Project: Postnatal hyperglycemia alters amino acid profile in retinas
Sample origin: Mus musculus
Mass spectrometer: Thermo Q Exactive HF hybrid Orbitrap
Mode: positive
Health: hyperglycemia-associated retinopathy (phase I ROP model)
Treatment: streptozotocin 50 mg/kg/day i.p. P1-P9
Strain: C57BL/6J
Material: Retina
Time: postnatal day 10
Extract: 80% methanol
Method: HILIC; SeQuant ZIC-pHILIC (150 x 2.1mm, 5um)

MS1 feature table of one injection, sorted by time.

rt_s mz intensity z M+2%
592 136.062 1.5e5 - -
592 305.127 1.4e5 - -
592 105.043 9.1e4 - -
592 181.008 9.1e4 - -
592 429.092 5.5e4 - -
592 256.165 4.7e4 - -
593 596.217 2.4e5 1 -
593 204.056 2.1e5 1 -
593 176.092 2.0e5 - -
593 270.119 1.7e5 - -
593 277.089 1.5e5 - -
593 201.016 1.3e5 - -
593 338.341 1.1e5 - -
593 244.079 1.1e5 - -
593 172.121 8.4e4 - -
593 168.049 6.5e4 - -
593 111.056 5.3e4 - -
593 388.127 4.1e4 - -
593 414.140 3.8e4 - -
593 112.076 3.6e4 - -
594 213.123 5.0e5 - -
594 190.118 1.9e5 - -
594 147.076 1.3e5 - -
594 169.058 1.1e5 - -
594 255.106 7.9e4 - -
594 197.089 5.7e4 - -
594 366.070 5.7e4 - -
594 178.107 5.1e4 - -
594 172.116 4.9e4 - -
594 343.234 4.6e4 - -
595 254.069 1.4e5 - -
595 127.050 1.0e5 - -
595 194.049 8.5e4 - -
595 149.027 5.5e4 - -
595 212.150 4.9e4 - -
595 214.099 3.9e4 - -
595 276.051 3.6e4 - -
597 188.035 2.8e5 - -
597 344.088 2.7e5 - -
597 175.107 2.2e5 - -
597 372.083 9.4e4 - -
597 276.155 8.2e4 - -
597 283.041 5.7e4 - -
597 205.097 5.0e4 - -
598 180.086 2.5e5 - -
598 160.108 1.4e5 - -
598 357.213 1.2e5 1 -
598 350.101 1.1e5 - -
598 182.048 9.0e4 - -
598 291.155 7.2e4 - -
598 131.082 6.8e4 - -
598 194.084 6.5e4 - -
598 145.097 6.4e4 - -
598 89.035 6.3e4 - -
598 196.073 6.3e4 - -
598 161.092 6.2e4 - -
598 174.033 5.6e4 - -
598 145.050 5.6e4 - -
598 214.126 5.5e4 - -
598 383.116 5.4e4 - -
598 208.064 5.2e4 - -
598 127.039 5.1e4 - -
598 304.096 4.7e4 - -
598 234.108 4.4e4 - -
598 134.118 4.4e4 - -
598 156.102 3.7e4 - -
600 162.150 2.5e5 - -
600 199.180 1.4e5 - -
600 246.108 8.1e4 - -
600 156.065 3.8e4 - -
601 147.022 1.2e5 - -
602 82.946 4.5e4 - -
604 104.052 1.5e5 - -
604 190.082 1.1e5 - -
604 183.074 3.7e4 - -
605 248.113 2.8e5 1 -
605 204.098 1.7e5 - -
605 80.949 1.6e5 - -
605 206.048 1.1e5 - -
605 163.071 7.9e4 - -
605 226.079 4.8e4 - -
607 275.135 2.4e5 - -
607 104.051 7.4e4 - -
607 185.053 6.2e4 - -
607 124.898 5.0e4 - -
607 80.050 3.8e4 - -
608 114.092 1.9e5 - -
608 239.139 1.7e5 - -
608 104.090 1.4e5 - -
608 349.117 1.0e5 - -
608 169.133 6.5e4 - -
608 126.895 4.4e4 - -
609 214.090 2.7e5 - -
609 124.087 2.1e5 - -
609 330.129 6.9e4 - -
609 487.213 4.8e4 - -
609 422.106 4.5e4 - -
609 395.166 4.4e4 - -
609 284.939 4.0e4 - -
609 282.941 3.9e4 - -
611 384.150 5.1e5 1 -
611 314.084 4.0e5 1 -
611 292.102 2.6e5 1 -
611 401.176 1.2e5 1 -
611 429.208 1.1e5 1 -
611 225.071 8.3e4 - -
611 337.160 8.0e4 - -
611 230.095 6.5e4 - -
611 431.141 6.0e4 - -
611 366.139 5.0e4 - -
611 138.055 4.6e4 - -
611 252.107 4.3e4 - -
611 265.102 4.2e4 - -
611 272.133 4.0e4 - -
611 186.076 3.7e4 - -
612 230.113 3.2e5 1 -
612 178.071 1.1e5 - -
612 210.060 1.1e5 - -
612 447.220 1.0e5 1 -
612 222.097 9.7e4 - -
612 713.067 7.8e4 - -
612 711.070 6.3e4 - -
612 276.065 4.5e4 - -
612 247.078 3.7e4 - -
614 168.077 3.3e5 1 -
614 269.088 2.2e5 - -
614 116.094 6.0e4 - -
614 715.064 5.6e4 - -
614 174.040 4.3e4 - -
615 176.078 2.3e5 - -
615 184.073 1.5e5 - -
615 212.064 7.4e4 - -
615 203.139 4.3e4 - -
615 116.046 4.1e4 - -
615 717.061 3.9e4 - -
617 181.033 5.0e5 1 -
617 200.113 9.1e4 - -
617 165.076 5.8e4 - -
618 185.165 1.6e5 - -
618 170.042 6.2e4 - -
618 309.041 6.2e4 - -
618 129.055 6.1e4 - -
618 276.107 5.8e4 - -
618 212.039 5.8e4 - -
618 257.589 4.9e4 - -
618 173.103 4.6e4 - -
618 147.065 4.3e4 - -
618 283.101 4.2e4 - -
618 198.123 3.7e4 - -
619 332.095 3.5e5 1 7
619 90.071 1.5e5 - -
619 238.991 1.2e5 - -
619 339.077 6.1e4 - -
619 188.066 5.6e4 - -
619 354.077 5.3e4 - -
619 441.155 5.2e4 - -
619 240.988 4.4e4 - -
619 304.086 4.1e4 - -
619 177.087 4.1e4 - -
620 301.142 4.6e4 - -
622 203.015 2.7e5 - -
622 212.175 2.4e5 - -
622 250.051 5.9e4 - -
622 283.041 5.1e4 - -
623 104.090 1.4e5 - -
623 258.064 7.2e4 - -
624 188.103 3.7e5 1 -
624 317.193 4.4e4 - -
626 104.052 3.1e5 - -
626 233.106 2.4e5 - -
626 245.074 1.6e5 - -
626 223.092 1.1e5 - -
626 333.569 7.8e4 2 -
626 204.032 6.4e4 - -
626 688.114 4.0e4 - -
627 666.133 1.7e5 1 -
627 174.045 1.4e5 - -
627 286.139 1.2e5 - -
627 265.085 6.5e4 - -
627 368.106 6.0e4 - -
627 263.111 4.4e4 - -
627 326.155 4.1e4 - -
629 126.053 5.6e4 - -
629 351.158 3.9e4 - -
630 224.112 2.8e5 - -
630 90.040 1.1e5 - -
630 275.080 8.3e4 - -
630 206.102 7.9e4 - -
632 247.140 2.3e5 - -
632 318.129 1.5e5 - -
632 315.158 1.3e5 1 -
632 175.084 1.2e5 - -
632 219.047 1.2e5 - -
632 128.954 1.1e5 - -
632 346.124 9.7e4 1 -
632 112.087 5.4e4 - -
632 279.047 4.7e4 - -
633 192.050 2.8e5 1 -
633 258.118 2.0e5 - -
633 213.084 2.0e5 - -
